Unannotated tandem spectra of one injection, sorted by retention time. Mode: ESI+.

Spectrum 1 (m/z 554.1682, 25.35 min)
DOMINANT: [133.0840]
INTERMEDIATE: [492.2461, 369.3316, 314.2022, 313.1984, 296.1934, 295.1899, 283.2602, 184.0704, 177.1096, 117.0688, 106.0485, 104.1058, 91.0529]
MINOR: [493.2505, 469.4423, 463.1902, 441.5414, 297.2003, 291.6882, 187.0483, 167.9773, 117.0903, 106.8709, 97.1002]

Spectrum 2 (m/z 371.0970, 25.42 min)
DOMINANT: [195.0331]
INTERMEDIATE: [355.0650, 285.0057, 116.9664]
MINOR: [353.0383, 329.0020, 313.1618, 310.9925, 310.2779, 309.2743, 299.0555, 281.0491, 268.9458, 266.9950, 192.8943, 161.0273, 159.0128, 157.0253, 149.0426, 129.0534, 118.9824, 111.0425, 106.0848]

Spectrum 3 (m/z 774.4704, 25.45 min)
DOMINANT: [184.0240]
INTERMEDIATE: [770.3206, 757.5081, 756.6742, 731.6638]
MINOR: [753.1541, 742.5764, 736.4446, 725.7130, 722.0712, 702.2502, 692.1285, 688.5330, 682.2849, 644.6803, 598.6900, 589.6952, 577.6111, 519.2417, 518.3265, 496.3545, 495.4145, 492.5114, 483.3234, 475.8343, 464.3537, 420.1098, 417.7827]

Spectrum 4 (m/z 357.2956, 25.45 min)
DOMINANT: [339.2844, 316.8535, 287.0027, 265.2485, 247.2383, 135.1148, 121.0995]
INTERMEDIATE: [357.2962, 326.8488, 285.0054, 267.9636, 227.9220, 203.0646, 163.1459, 149.1302, 123.1152, 115.0373, 111.1154, 109.0997, 107.0841, 97.0999, 95.0843]
MINOR: [296.2904, 286.0062, 268.9918, 165.1615, 151.1459, 97.0634]

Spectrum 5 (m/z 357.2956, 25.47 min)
DOMINANT: [339.3004, 283.1885, 265.2114]
INTERMEDIATE: [247.2038]
MINOR: [340.3469, 325.3110, 321.2787, 316.0953, 313.2067, 311.3831, 299.1577, 297.3201, 273.2334, 268.9908, 267.1065, 247.8317, 245.1542, 227.2266, 213.1667, 203.0940, 185.2032, 151.1258, 133.0373, 115.0931]

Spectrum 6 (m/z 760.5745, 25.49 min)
DOMINANT: [184.0053]
INTERMEDIATE: [743.4852, 742.3964, 575.5996]
MINOR: [725.3130, 724.5609, 717.5480, 716.6265, 715.8755, 704.4027, 702.4412, 701.6725, 687.3912, 675.3127, 659.4923, 619.6385, 606.6400, 547.4174, 505.2240, 504.2298, 503.1373, 467.4065, 431.2033, 430.5157, 429.1577, 383.3289, 280.9578, 184.9306]

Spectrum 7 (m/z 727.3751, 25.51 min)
DOMINANT: [668.5040, 667.5420]
INTERMEDIATE: [709.2499, 700.1810, 669.4706, 666.5145, 628.5754, 470.9940]
MINOR: [717.8658, 710.4211, 696.4891, 693.5430, 691.9666, 690.9139, 684.6588, 683.4849, 677.3999, 670.7108, 651.4841, 629.9513, 607.0496, 568.4805, 544.6255, 543.7242, 504.5476, 492.2832, 465.0197, 459.4089]

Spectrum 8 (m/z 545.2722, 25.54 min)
DOMINANT: [545.2666, 445.2686, 228.9991, 184.0703, 183.0398]
INTERMEDIATE: [486.3064, 435.1642, 401.2082, 379.1014, 337.2781, 289.0045, 277.7026, 235.7523, 188.7965, 173.8881, 162.1746, 125.0650, 121.0153]

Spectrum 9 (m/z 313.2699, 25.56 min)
DOMINANT: [313.2697]
INTERMEDIATE: [257.2439, 95.0843]
MINOR: [255.8859, 239.2331, 199.0248, 189.0028, 185.0082, 183.0989, 181.0496, 174.9874, 173.0084, 170.9930, 165.1615, 158.9925, 156.9769, 137.1308, 129.0533, 125.1314, 123.1152, 111.1152, 111.0425, 109.0998, 105.0322, 103.0739, 101.0586, 97.1000, 91.0530]

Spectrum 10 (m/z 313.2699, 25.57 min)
DOMINANT: [295.2142, 281.2339, 257.2312, 239.0966]
INTERMEDIATE: [271.2685, 267.3171, 253.1726, 241.0939, 209.1319, 205.0505, 200.9936, 198.9914, 195.0698, 183.0932, 165.0804, 158.9348, 149.0588, 137.1439, 123.0658, 109.1008, 83.1033]
MINOR: [296.3165, 283.0827, 243.2102, 173.1311, 154.9732, 93.0874, 91.0433]

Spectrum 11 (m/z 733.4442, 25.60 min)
DOMINANT: [716.5356, 604.3134, 184.0422]
INTERMEDIATE: [715.4440, 714.7319, 698.5375, 660.4484, 548.3817, 547.7048]
MINOR: [697.7479, 696.7777, 689.5596, 677.4099, 675.4485, 673.5548, 657.6498, 645.5074, 642.4212, 635.5189, 603.3186, 588.2358, 586.3915, 543.5701, 532.2806, 510.4427, 477.3208, 476.3341, 184.9779]

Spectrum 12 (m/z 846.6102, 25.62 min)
DOMINANT: [661.6958]
INTERMEDIATE: [829.5912, 828.6377]
MINOR: [827.0043, 814.1263, 808.3925, 800.4390, 787.6344, 786.6243, 767.3556, 766.1908, 763.5762, 762.2889, 759.6298, 674.9924, 659.4640, 639.6420, 629.2905, 605.6500, 590.2100, 564.2643, 562.3835, 550.4506, 509.2289, 507.6744, 284.0250, 283.2905, 221.2014]

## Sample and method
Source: Homo sapiens
MS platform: LTQ Orbitrap Velos
Sample: extract: MPLEx chloroform/methanol, organic phase (lipids); time: 24 h; material: cultured lung cells, lipid extract; treatment: pandemic H1N1 influenza virus (Cal04); strain: Calu-3; method: lipidomics LC-MS/MS, positive mode, C18 column, LTQ Orbitrap Velos
Project: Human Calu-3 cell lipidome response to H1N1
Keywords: omics, lipidomics, H7N9
